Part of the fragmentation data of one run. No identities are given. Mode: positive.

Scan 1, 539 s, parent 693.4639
 Peak m/z        RA
 149.0986         8
 153.0144         8
 185.0880         8
 188.0424         8
 225.0332         9
 241.2212         7
 267.1299         7
 307.2623        11
 309.2750        27
 311.2960         7
 534.8442         7
 550.3043         7
 565.3091         9
 610.9198         7
 640.4234         7
 660.6388         9
 673.4849         9
 689.9529         7
 690.4603        18
 690.5056         8
 691.4887        25
 693.4612       100

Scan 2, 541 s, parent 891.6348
 Peak m/z        RA
 101.0938        22
 117.0886        38
 159.1388        12
 175.1293        16
 186.1245        38
 215.1449        43
 233.1766        20
 244.1693        22
 273.1943        18
 302.2061        14
 447.2915        17
 621.4157        18
 795.5549        12
 796.5427        19
 865.1136        14
 887.5987       100
 888.0939        81
 888.6029        71
 889.0945        37
 889.5860        12
 889.6818        14
 890.1014        13

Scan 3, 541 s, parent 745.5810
 Peak m/z        RA
 117.0898         5
 125.0749         4
 131.0834         3
 133.0876         4
 155.1034         3
 177.1084         4
 195.1409         3
 254.1697         3
 257.1456         3
 279.2246         5
 324.2664         5
 377.0604         3
 443.3305         4
 659.9249         3
 662.4494         4
 683.9881         3
 741.9981         5
 742.9609         4
 743.3629         3
 743.4181         6
 743.5613        22
 745.5797       100

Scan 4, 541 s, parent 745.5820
 Peak m/z        RA
 157.1271         4
 186.1633         3
 213.1303         3
 216.1302         3
 304.1316         3
 309.2709         5
 337.1142         3
 338.7262         4
 344.4185         3
 351.1825         4
 359.2143         3
 504.9402         3
 604.9250         3
 715.9873         4
 742.1250         7
 742.4693         4
 742.5096         3
 742.5499         3
 743.0211         4
 743.5127        11
 743.5619        21
 745.5815       100

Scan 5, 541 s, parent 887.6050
 Peak m/z        RA
  87.0410        14
 117.0908        18
 185.1161        14
 186.1271        21
 215.1435        28
 244.1625        13
 264.1933        13
 273.1906        37
 307.2603        16
 360.7451        14
 536.3494        15
 679.4786        13
 804.5518        13
 864.5939        16
 865.0864        13
 883.6086        20
 883.6594        13
 884.5938        22
 885.5984        15
 885.6703        29
 886.0739        14
 887.6016       100

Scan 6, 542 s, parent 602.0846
 Peak m/z        RA
 117.0895        25
 157.0955        11
 175.1321        21
 188.1117        10
 223.0237        10
 247.8313        10
 273.1847        18
 307.1800        12
 317.1757        39
 350.2181        10
 369.6987        14
 380.2690        13
 391.1072        10
 411.3568       100
 412.3692        33
 413.3736        10
 467.8046        10
 525.3447        10
 545.8649        13
 599.7324        10
 599.9102        13
 600.4255        19

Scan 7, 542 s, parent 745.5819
 Peak m/z        RA
  98.0686         2
  99.1154         1
 117.0919         3
 175.1324         3
 209.0262         2
 243.0181         2
 297.2674         1
 307.2865         2
 309.2773         3
 324.2600         3
 409.7965         2
 524.6822         2
 726.4904         2
 733.0021         2
 739.1561         2
 742.5246         5
 742.5800         2
 742.9929         2
 743.4571         4
 743.5628        20
 744.0015         2
 745.5819       100

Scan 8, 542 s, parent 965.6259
 Peak m/z        RA
 175.0723         5
 175.1283         5
 211.1462         5
 240.1623         5
 251.1751         5
 339.2349         5
 365.1161         6
 523.3151        11
 551.8980         6
 683.3527         7
 684.3735         6
 685.3872         6
 707.8358         5
 796.5403         6
 880.0670         5
 888.5711         7
 961.6921        18
 962.5982         5
 962.6675        12
 963.1304         5
 963.6770         6
 965.6170       100

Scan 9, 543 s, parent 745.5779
 Peak m/z        RA
 109.0611         1
 157.1191         2
 283.2668         2
 307.2709         2
 309.2767         8
 314.1555         2
 317.2067         2
 351.2256         2
 359.2318         1
 672.0726         2
 727.6475         2
 733.5078         2
 741.6552         2
 741.7407         2
 741.7901         2
 741.9889         2
 742.5043         4
 743.0154         2
 743.4930         5
 743.5715         9
 743.9930         4
 745.5813       100

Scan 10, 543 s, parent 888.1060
 Peak m/z        RA
 117.0880        16
 118.0945        20
 131.0759        22
 184.0742        21
 186.1246        45
 199.1310        13
 214.1382        16
 261.1330        13
 279.2335        15
 295.0364        13
 302.2148        13
 431.2385        13
 507.3456        14
 591.3743        19
 725.5477        13
 884.6345        14
 885.0627        16
 885.1163        23
 885.6399        28
 886.1338        21
 886.6045        32
 888.1093       100

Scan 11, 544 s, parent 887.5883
 Peak m/z        RA
 157.1122        11
 175.1301        10
 204.9180        10
 235.1588        12
 270.7188        13
 277.2111        10
 309.2766        17
 311.2932        14
 359.7443        10
 657.3792        12
 759.5083        10
 794.2415        11
 800.5527        18
 865.1094        11
 884.0891        17
 884.6327        17
 884.7686        12
 885.0869        14
 885.2224        14
 885.6152        23
 885.6504        29
 887.6011       100

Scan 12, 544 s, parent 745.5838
 Peak m/z        RA
 167.0757         4
 188.1513         5
 224.1676         4
 283.2663         7
 309.2811        13
 316.7327         6
 330.9520         5
 347.1944         5
 423.3682         4
 485.2832         5
 579.3633         5
 657.4680         7
 710.5497         5
 741.5488         5
 741.9866         5
 742.5087         8
 742.5879         5
 742.9969        11
 743.4047         7
 743.4987         7
 743.5637        33
 745.5803       100

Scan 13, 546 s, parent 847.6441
 Peak m/z        RA
  87.0452         7
 178.1663         7
 195.0924         9
 304.1869         6
 351.2819         6
 412.8378         7
 680.7764         7
 759.4995         7
 765.5123         7
 797.5617         7
 833.0088         8
 837.0118         7
 843.5458        12
 843.6013         9
 843.6987         7
 844.5472        22
 844.5930        14
 845.0505         8
 845.5557        16
 845.6406        37
 846.0513         9
 847.6489       100

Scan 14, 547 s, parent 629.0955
 Peak m/z        RA
 172.9659        25
 233.1718        24
 309.2758        40
 327.1632        26
 341.1702        25
 343.1884        24
 343.8988        26
 368.3112        25
 389.2462        40
 419.2238        24
 438.2921        49
 493.4029        24
 570.9323        36
 625.4396        24
 625.4868        38
 626.4133       100
 626.4739        41
 626.5264        33
 626.9328        33
 627.3730        38
 627.4238        63
 627.5120        32

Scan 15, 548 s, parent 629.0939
 Peak m/z        RA
  79.0514         7
 169.0888         8
 195.0806         7
 279.2418         7
 281.0501         8
 281.0973         7
 290.8700        11
 309.2751         8
 349.2694         7
 383.2796         9
 448.6968         7
 625.0318         8
 625.4220        14
 625.9307        15
 626.3164         7
 626.4173        14
 626.7827         7
 626.9384        10
 627.3224        10
 627.4238        18
 627.4676        11
 629.0880       100

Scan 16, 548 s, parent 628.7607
 Peak m/z        RA
  89.0570         5
 137.1045         5
 155.1416         5
 183.1018         7
 186.1254         6
 190.8855         8
 192.9059         9
 265.2605         6
 311.2915         8
 318.9902         5
 349.2346         6
 350.2018         5
 372.7604         5
 380.2472         6
 445.2353         8
 486.5107         6
 625.4445        14
 625.9504        16
 626.0132         5
 626.3354         6
 626.9303        12
 628.7569       100

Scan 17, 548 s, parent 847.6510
 Peak m/z        RA
 155.0869         3
 177.1139         3
 185.1186         2
 186.1233         2
 393.2266         3
 573.3198         3
 645.4166         3
 675.9863         3
 696.2430         2
 770.5186         3
 832.6067         2
 836.0095         3
 837.0666         3
 844.0638         5
 844.1113         4
 844.5269         6
 844.5880         3
 845.0403         4
 845.5668         4
 845.6281        14
 846.0729         2
 847.6514       100

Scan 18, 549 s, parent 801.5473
 Peak m/z        RA
 133.0875         5
 308.2667         5
 338.2754         4
 373.2477         5
 469.1764         4
 521.3103         8
 522.3322         5
 549.3239         4
 612.4243         5
 657.3989         5
 791.0574         6
 797.5069         6
 797.6201        14
 798.4153         5
 798.5353        16
 798.6190         5
 798.6762         6
 799.1041         5
 799.5233         6
 799.5848        18
 800.0203         6
 801.5502       100

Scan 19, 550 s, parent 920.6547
 Peak m/z        RA
 117.0877        19
 157.1030        26
 175.1380        15
 215.1462        14
 233.1729        19
 235.1525        10
 243.1599        20
 263.2436        10
 291.2169        11
 389.7776         9
 677.9741        23
 679.4556        10
 755.1478         9
 787.9341         9
 789.9841        16
 834.5475        10
 849.0828        11
 916.6253        48
 917.1262       100
 917.6160        42
 918.1161        19
 918.6652        15

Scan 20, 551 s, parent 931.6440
 Peak m/z        RA
 117.0883         6
 175.1338         6
 223.1325         7
 267.0659         6
 367.1609         6
 371.0148         8
 571.4807         6
 821.4976         6
 822.2662         6
 846.1436         6
 847.5579        11
 848.5599        12
 850.8775         6
 851.5466         6
 862.0430         7
 911.3116         8
 927.6177        14
 928.1516         6
 928.6756         7
 929.6138        11
 929.6675        12
 931.6440       100

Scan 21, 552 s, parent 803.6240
 Peak m/z        RA
 133.0903         5
 166.1373         5
 175.1315         4
 233.1755         5
 307.2606         6
 325.2681         5
 493.3290         5
 519.2906         5
 719.4802         4
 761.0283         4
 768.3307         4
 783.5242         6
 787.8419         4
 799.5099         5
 799.6125         5
 800.0228         7
 800.5121         5
 800.6035         5
 801.5497        32
 801.6093        34
 802.0497        10
 803.6238       100

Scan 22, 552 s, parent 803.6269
 Peak m/z        RA
 117.0905         3
 175.1349         2
 215.1536         3
 307.2608         3
 309.2799         3
 310.2841         3
 322.2240         3
 362.9607         2
 423.7620         2
 447.2935         3
 519.2856         3
 559.8831         2
 799.5282         3
 799.5712         5
 800.5231         4
 800.6301         3
 800.9912         3
 801.5574        20
 801.6104        21
 802.0264         3
 802.0741         3
 803.6226       100

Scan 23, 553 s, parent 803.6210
 Peak m/z        RA
 187.1367         3
 195.8008         2
 210.0931         2
 245.2295         3
 267.2791         2
 295.8653         2
 309.2783         4
 311.2928         4
 475.2873         2
 504.6795         2
 663.4712         2
 674.3976         2
 700.4494         2
 754.4759         2
 780.9045         3
 800.5278         4
 800.6033         3
 801.0428         7
 801.5499        10
 801.6021        14
 801.8730         3
 803.6224       100

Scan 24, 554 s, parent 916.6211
 Peak m/z        RA
 133.0878        14
 175.1310        25
 186.1194        13
 244.1705        19
 291.1966        17
 302.2033        20
 309.2750        14
 563.9809        14
 746.9904        13
 790.9937        16
 799.9613        15
 834.5601        15
 842.1156        13
 860.9739        13
 866.6113        12
 894.1184        20
 912.7023        15
 913.6364        25
 914.1310        14
 914.5976        27
 914.6399        32
 916.6219       100

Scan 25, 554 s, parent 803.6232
 Peak m/z        RA
 110.9503         2
 247.8301         2
 248.1015         4
 283.2624         3
 292.1575         3
 309.2772         8
 311.2971         5
 465.0354         2
 527.2802         3
 661.9203         3
 716.9749         3
 791.7731         3
 799.5759         3
 800.0242         7
 800.5381         3
 801.0543         4
 801.2411         3
 801.5610        10
 801.6058        12
 801.9049         4
 802.0560         4
 803.6227       100

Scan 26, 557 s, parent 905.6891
 Peak m/z        RA
  87.0423         9
 204.1535         8
 283.2113         9
 311.2950        10
 354.0614        11
 360.2482         7
 758.0060         8
 791.5063         7
 826.5544        10
 847.5204         8
 850.2339         8
 901.5692         8
 902.1092         8
 902.6642         8
 902.9461         8
 903.1452         9
 903.3568        10
 903.5420        10
 903.6192        12
 903.6778        32
 904.0864         9
 905.6878       100

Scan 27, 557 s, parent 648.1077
 Peak m/z        RA
  81.0264        10
 109.1004         8
 115.0723        10
 151.0020         8
 183.0623         8
 204.1615        12
 233.1716         9
 264.1821        15
 267.1185         9
 314.9878         9
 327.9748         9
 331.2363        10
 493.3418        11
 496.3300         9
 583.3188         9
 603.9486         9
 628.3915         9
 644.9996         9
 645.3572         9
 645.4327        28
 645.4895         9
 648.1051       100

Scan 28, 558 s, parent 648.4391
 Peak m/z        RA
  97.0638         8
 166.1291        10
 171.1190         9
 176.7912        13
 203.1786         8
 205.0001         9
 215.1477        11
 229.1430        11
 264.2654         8
 307.2087        11
 309.2729        11
 333.0338         8
 401.9394        11
 481.2795         8
 482.3091        11
 515.8370        11
 543.3391        10
 643.9146        10
 644.9435        19
 645.4309        15
 646.4585        23
 648.4402       100

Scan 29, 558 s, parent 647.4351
 Peak m/z        RA
 137.1092        29
 175.1343        32
 203.1762        26
 260.1882        26
 281.2562        26
 283.2665        42
 286.1856        35
 305.8741        39
 309.2905        37
 427.3620        37
 438.7816        32
 480.3120        37
 488.3702        36
 508.8640        28
 519.3007        27
 607.1415        31
 608.9921        26
 620.9837        50
 644.0116        58
 644.4681        47
 644.9587       100
 645.4655        27

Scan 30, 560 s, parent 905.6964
 Peak m/z        RA
 101.0640         8
 117.0896        12
 163.1462         8
 312.2916        14
 479.3412         9
 515.4093         8
 547.4717         8
 583.3784        10
 595.3361         8
 596.2467        10
 738.5052        11
 741.5094        12
 788.9667         9
 802.0635         8
 807.6535         8
 901.6193        11
 902.0906         8
 903.3759         8
 903.5770         9
 903.6782        14
 904.1252        10
 905.6938       100

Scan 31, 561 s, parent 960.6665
 Peak m/z        RA
 117.0912        13
 239.0938         6
 267.1838         9
 283.2577         7
 389.0310         6
 525.2281         6
 565.0220        10
 621.6628         6
 659.4047         6
 760.4899         6
 762.9147         7
 878.5986         7
 887.6192         7
 914.5439         7
 941.6451        10
 947.4612         7
 956.6776         8
 957.6539         6
 958.1436        11
 958.6806        11
 959.1625        14
 960.6683       100

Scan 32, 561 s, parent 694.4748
 Peak m/z        RA
  87.0399        17
 101.0932        14
 119.0930        18
 124.0843        14
 165.1213        19
 190.9012        26
 282.2819        17
 298.9227        15
 311.2925        20
 328.9192        15
 417.3401        24
 423.7805        17
 502.1690        17
 545.3621        16
 591.3735        17
 639.7565        22
 659.5811        18
 691.4467        19
 691.6992        16
 691.7884        17
 692.5479        17
 694.4678       100

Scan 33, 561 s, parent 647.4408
 Peak m/z        RA
  81.0277        22
 217.1049        19
 222.1330        20
 233.1742        19
 249.1048        17
 256.2126        16
 264.2743        36
 287.1895        20
 295.0614        19
 309.2820        15
 389.2566        19
 467.3134        19
 489.2355        17
 566.6041        17
 629.3663        16
 641.4330        15
 643.9462        15
 644.0234        16
 645.2894        21
 645.4567        21
 645.4949        21
 647.4328       100

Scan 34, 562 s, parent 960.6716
 Peak m/z        RA
 117.0889         6
 134.0180         7
 262.1951         6
 294.2204         7
 389.2632         5
 419.1969         6
 464.3363         5
 568.0886         7
 585.9621         7
 699.2452         7
 851.5894         6
 853.5775         8
 880.5828        10
 901.5719         6
 911.1357         6
 925.5911         7
 933.8656         6
 956.6974        12
 957.6773        10
 957.8111         5
 958.1456         9
 960.6673       100

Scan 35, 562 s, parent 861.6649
 Peak m/z        RA
  87.0334        10
 190.8901         9
 251.0361         9
 258.1640        10
 271.1506         9
 311.3054         9
 324.2341        10
 586.2672        14
 722.2469        14
 724.0433        10
 774.5015        11
 777.0266         8
 781.9781        12
 803.8960        12
 857.7121         9
 858.5649        30
 858.6163        10
 858.6945        13
 859.5588        10
 859.6478        60
 860.0861        16
 861.6558       100

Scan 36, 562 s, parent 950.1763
 Peak m/z        RA
 115.0693         9
 117.0861         8
 175.1293        11
 186.1236         8
 206.1429         9
 214.1438        12
 215.1407        17
 272.1763         7
 273.1736        14
 285.0127         8
 310.1981         9
 331.2266        10
 367.2778         7
 372.2377         8
 379.1299         7
 628.8192         7
 773.5982         7
 912.5709         7
 945.6422        28
 946.1451       100
 946.6761        25
 948.6608         8

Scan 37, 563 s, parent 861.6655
 Peak m/z        RA
 101.0913         5
 108.0824         5
 120.0920         5
 205.1139         5
 262.1878         5
 309.2712         5
 310.2891         5
 344.2276         5
 347.2022         5
 349.2452         4
 372.9164         4
 458.9330         6
 575.8148         4
 857.4861         5
 857.5880         5
 858.5765         8
 858.6615         5
 859.0961         5
 859.6001         7
 859.6534        22
 860.0840         6
 861.6630       100

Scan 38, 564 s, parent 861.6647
 Peak m/z        RA
 151.0978         5
 167.1323         5
 190.9074         6
 248.2046         5
 277.2093         4
 297.2849         4
 380.2386         5
 429.3725         4
 444.2578         4
 669.9880         4
 746.9859         4
 775.9945         4
 781.5082         4
 824.7894         5
 845.5934         4
 857.5681         7
 858.0820         5
 858.5913         7
 859.5817         8
 859.6555        19
 860.0583         4
 861.6630       100

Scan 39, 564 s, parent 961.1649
 Peak m/z        RA
  81.0299         7
 133.0972         6
 177.1204         6
 184.8904         7
 197.0823         6
 297.1878         6
 309.2830        10
 341.9639         6
 623.4581         8
 657.3322         7
 728.4880         6
 771.4993         6
 775.2261         6
 788.9846         7
 814.5474         7
 860.0884        10
 873.0622         7
 938.1236         6
 957.1697        15
 958.1859         7
 958.6900        11
 961.1677       100

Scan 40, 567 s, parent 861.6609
 Peak m/z        RA
 137.0529         4
 175.1348         7
 203.0669         4
 237.0370         4
 531.3279         7
 628.4170         4
 691.2881         5
 693.4706         4
 704.9207         5
 725.5952         5
 727.4750         4
 757.9729         4
 798.2503         5
 851.5863         4
 858.5778         5
 858.6939         5
 858.9092         5
 859.1021         8
 859.5779         9
 859.6553         9
 860.0919         7
 861.6674       100

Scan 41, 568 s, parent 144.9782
 Peak m/z        RA
 116.9691         3
 121.9643       100
 123.9616         6
 131.9606        45
 144.9795        31

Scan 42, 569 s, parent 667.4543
 Peak m/z        RA
 115.0759        16
 179.0695         9
 195.8013        10
 214.1430        13
 222.1991        10
 247.1533        12
 269.1768        10
 282.2846        11
 323.0757        10
 342.7243        12
 352.2866         9
 353.1582        11
 483.2721        10
 586.2428        10
 586.4725         9
 628.1857         9
 640.9130        11
 662.0305        11
 664.4464        18
 665.4435        17
 665.4808        14
 667.4615       100

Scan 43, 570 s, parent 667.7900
 Peak m/z        RA
 117.0883        11
 121.0113         7
 161.1322         8
 175.1333        17
 197.0696         6
 209.0918         6
 215.1516         8
 227.2314         7
 228.8147         8
 267.1777        12
 279.1740         7
 293.1865         9
 363.2069         6
 495.2612         8
 577.4077         6
 584.3683         7
 660.2033         7
 664.4877         8
 664.7816         8
 665.4438        24
 666.1218        16
 667.7883       100

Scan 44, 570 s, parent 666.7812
 Peak m/z        RA
  87.0536        16
 139.1471        17
 153.0527        15
 157.1071        19
 202.0149        17
 207.1081        18
 214.1355        15
 215.1388        21
 229.1458        17
 325.2108        20
 327.0739        30
 341.2278        16
 357.2024        20
 414.4221        16
 551.3294        25
 605.7159        18
 607.3876        17
 663.4708        55
 664.0749        18
 664.4788        16
 665.1026        22
 666.7838       100

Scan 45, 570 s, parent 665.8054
 Peak m/z        RA
 101.0765        49
 117.0900        61
 117.1054        46
 137.1083        54
 169.0936        46
 175.1388        81
 244.1708        41
 251.1817        41
 254.9266        55
 265.0775        41
 265.1816        45
 272.1759        48
 385.2379        41
 439.2139        51
 458.2888        55
 467.8070        46
 496.1685        64
 587.0168        48
 607.3986       100
 661.5607        59
 661.6234        41
 663.4713        78

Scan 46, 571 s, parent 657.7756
 Peak m/z        RA
  99.0804        29
 101.0927        31
 115.0705        38
 117.0893        33
 175.1362        27
 185.1221        32
 214.1384        26
 227.8122        61
 228.8117        28
 233.1747        25
 243.1560        32
 244.1662        25
 272.1873        29
 302.2110        24
 330.2161        30
 488.8586        30
 496.3197        39
 503.3151        26
 604.7880        31
 654.7420        44
 654.9649       100
 655.4562        78

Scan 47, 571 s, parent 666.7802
 Peak m/z        RA
 108.0887        20
 117.0904        22
 123.0421        12
 215.1461        13
 289.1674        13
 305.1960        21
 384.1484        15
 399.3072        13
 411.3161        19
 463.3371        19
 480.3016        15
 482.3119        14
 499.4028        17
 514.9296        12
 561.3580        15
 604.2085        14
 663.4523        48
 663.4999        15
 663.9529        20
 664.0718        16
 664.4557        15
 666.7847       100

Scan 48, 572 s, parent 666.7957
 Peak m/z        RA
 145.0925        45
 164.0327        49
 181.0088        43
 195.1512        58
 213.1157        60
 215.1459        98
 284.8154        60
 325.2780        43
 341.2076        45
 359.7502        46
 367.1528        51
 385.2254        46
 394.2078        49
 479.9961        74
 620.1906        51
 645.0317        46
 650.5807        46
 661.1390        43
 663.4375       100
 663.4705        80
 664.4199        88
 664.4553        80

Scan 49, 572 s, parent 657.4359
 Peak m/z        RA
  81.0297        27
 115.0720        17
 117.0905        15
 175.1364        11
 186.1259        34
 195.1093        11
 224.1568        10
 227.8095        15
 233.1795        17
 247.1612        23
 273.1895        11
 286.1734        10
 311.2973        11
 351.2196        12
 445.2775        11
 525.3604        16
 654.4555        28
 654.9584        16
 655.3451        11
 655.4790        21
 655.5560        13
 657.4393       100

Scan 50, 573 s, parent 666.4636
 Peak m/z        RA
  83.0830        27
 186.1223       100
 235.1639        38
 244.1648        27
 302.2164        28
 311.2970        33
 325.8849        29
 348.1956        28
 371.1726        29
 390.2702        30
 441.2959        28
 495.2222        41
 496.2666        49
 551.3276        29
 552.3528        32
 618.3942        28
 656.4015        28
 662.7698        43
 663.1849        31
 663.4641        77
 663.7638        31
 664.4494        29

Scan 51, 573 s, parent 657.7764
 Peak m/z        RA
  81.0291        21
 117.0901        45
 185.1125        27
 186.1216        25
 247.8322        56
 267.1690        18
 273.1827        17
 305.8665        23
 331.2155        23
 351.2206        24
 389.2686        17
 409.2665        15
 467.8059        15
 516.3501        17
 545.8579        17
 612.4167        15
 612.9230        15
 654.4681        27
 654.9717        37
 655.3344        16
 655.4531        27
 657.7755       100

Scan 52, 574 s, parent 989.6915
 Peak m/z        RA
 123.0442         7
 284.8110         9
 289.1813         7
 407.1933         8
 554.3440         8
 619.0582         8
 720.0082         7
 793.0470         8
 816.5648        10
 826.1000         8
 829.0312         8
 874.4562         7
 887.1470         7
 902.6107         7
 909.7321        10
 913.0649         7
 971.1984         9
 982.4910         8
 985.7758        10
 986.1288         8
 987.7151         7
 989.6886       100

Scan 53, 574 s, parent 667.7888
 Peak m/z        RA
  99.0774         4
 108.0859         3
 111.0672         3
 117.0918         2
 175.1251         2
 191.0959         2
 205.1637         2
 215.1423         4
 267.1766         4
 286.8555         2
 289.1350         2
 365.7476         2
 373.1700         2
 401.1757         3
 525.8444         2
 613.9233         2
 660.4094         3
 664.4543         4
 665.4296         7
 665.7999         3
 665.9557         5
 667.7880       100

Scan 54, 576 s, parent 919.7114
 Peak m/z        RA
 193.0948         9
 269.1401        12
 309.2755        16
 311.2928         8
 333.2783         9
 440.3544         8
 447.8177         8
 453.9430        10
 565.9567        16
 634.3295        11
 655.9025         8
 691.3840        10
 751.9900         8
 789.9980         8
 819.7527         9
 839.0488        15
 840.3085         9
 915.3973         9
 915.7176         8
 916.6514        16
 917.6906        16
 919.7098       100

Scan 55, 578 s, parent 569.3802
 Peak m/z        RA
  85.0981         8
 108.0826        12
 123.0420         9
 153.0840         8
 195.1504        10
 243.0944        12
 251.1317        13
 267.1230         9
 282.2853        12
 294.2175         9
 310.2971        13
 311.3153        11
 433.0090        10
 560.8124         9
 566.3380        10
 566.4083       100
 566.5504        18
 566.5828        16
 566.9115        73
 567.2844        24
 567.4084        34
 569.3862        68

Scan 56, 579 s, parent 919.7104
 Peak m/z        RA
 109.0653         9
 283.2578        16
 306.9259        13
 337.3275        13
 409.2774         9
 650.2968         9
 668.8737        10
 752.8729         9
 789.9844        15
 831.6737        11
 836.5925        13
 839.6067         9
 865.4836        10
 915.5460        12
 915.5923        25
 915.6630        10
 916.1079        15
 916.5854        18
 916.7094        13
 917.1191        10
 917.6249        17
 919.7099       100

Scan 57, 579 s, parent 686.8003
 Peak m/z        RA
 117.0892        14
 156.0858         8
 157.1189         9
 186.1257        19
 223.0919         9
 253.1336         9
 275.1788         9
 285.0618         9
 327.1364         9
 400.2406         8
 437.2767         9
 451.3474         9
 455.9777         9
 593.3834         8
 683.3203         9
 683.4301        16
 683.4819        55
 683.8104        11
 683.9924         9
 684.4788        49
 684.9888        16
 686.8008       100

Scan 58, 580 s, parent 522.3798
 Peak m/z        RA
 165.0167         9
 168.9218         6
 169.1794         7
 190.8984        18
 212.0274         7
 259.0773         7
 261.1210         7
 286.2701         7
 310.8701         6
 311.1333         7
 323.2238         7
 329.1721         9
 340.1396         7
 353.1492         8
 447.2875         8
 449.3219         7
 465.3078         8
 506.5308         7
 519.3259         7
 519.3631         7
 520.3807         8
 522.3793       100

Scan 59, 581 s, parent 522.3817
 Peak m/z        RA
  89.0605         7
 123.0415         9
 177.0616         7
 179.0660         7
 190.8971        18
 223.1020         6
 227.2027         7
 237.1148         8
 259.0256         6
 270.2223         7
 294.1421         7
 316.9404         6
 336.9662         8
 384.1718         8
 388.8460        10
 456.8112         7
 457.3153         7
 465.2066         6
 519.2718        11
 519.3369        13
 520.6071         8
 522.3809       100

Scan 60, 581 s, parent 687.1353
 Peak m/z        RA
 108.0874        10
 150.0944         8
 175.1309        10
 233.1724        10
 247.1567         7
 247.8282         7
 269.1918         9
 325.2198         8
 327.2166         8
 565.0280        10
 582.8799         8
 621.6898         8
 630.9544        10
 637.5278         8
 683.4746        18
 683.9854        22
 684.4431        11
 684.4893        18
 684.9702        15
 685.4357        29
 685.5612        14
 687.1302       100

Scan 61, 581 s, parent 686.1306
 Peak m/z        RA
  87.0420        12
 211.1168        10
 229.0884         9
 286.6869        11
 290.8142         9
 294.2057         9
 310.2152        10
 343.8935         9
 364.7474         9
 428.2912        10
 516.3452        10
 539.3660         9
 666.6699        10
 677.9455        12
 682.5250        13
 682.9734        33
 683.3146         9
 683.3656        10
 683.4872        26
 683.9797        52
 684.4751        33
 686.1351       100

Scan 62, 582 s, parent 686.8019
 Peak m/z        RA
 101.0883         8
 173.0743         8
 186.1194         7
 204.1539         7
 213.1121         6
 267.1804         8
 283.2680        10
 317.8954         8
 337.1673         7
 343.8967         7
 344.9004         8
 355.2556        10
 469.3135         9
 503.3204         8
 512.2634         7
 629.3400         8
 683.4722        18
 683.9766        20
 684.0236         8
 684.4955        18
 684.9601        13
 686.8001       100

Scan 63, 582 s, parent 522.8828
 Peak m/z        RA
  89.0572        17
 139.0737        13
 139.1073        17
 183.0074        16
 190.9029        79
 192.0351        25
 216.8738        15
 218.1322        15
 219.0410        16
 248.1376        15
 270.8409        13
 319.2328        15
 335.1910        12
 340.1565        16
 353.1493        13
 418.2294        20
 425.0252        24
 506.5255        16
 519.4409        13
 520.4180        12
 521.2978        22
 522.8797       100
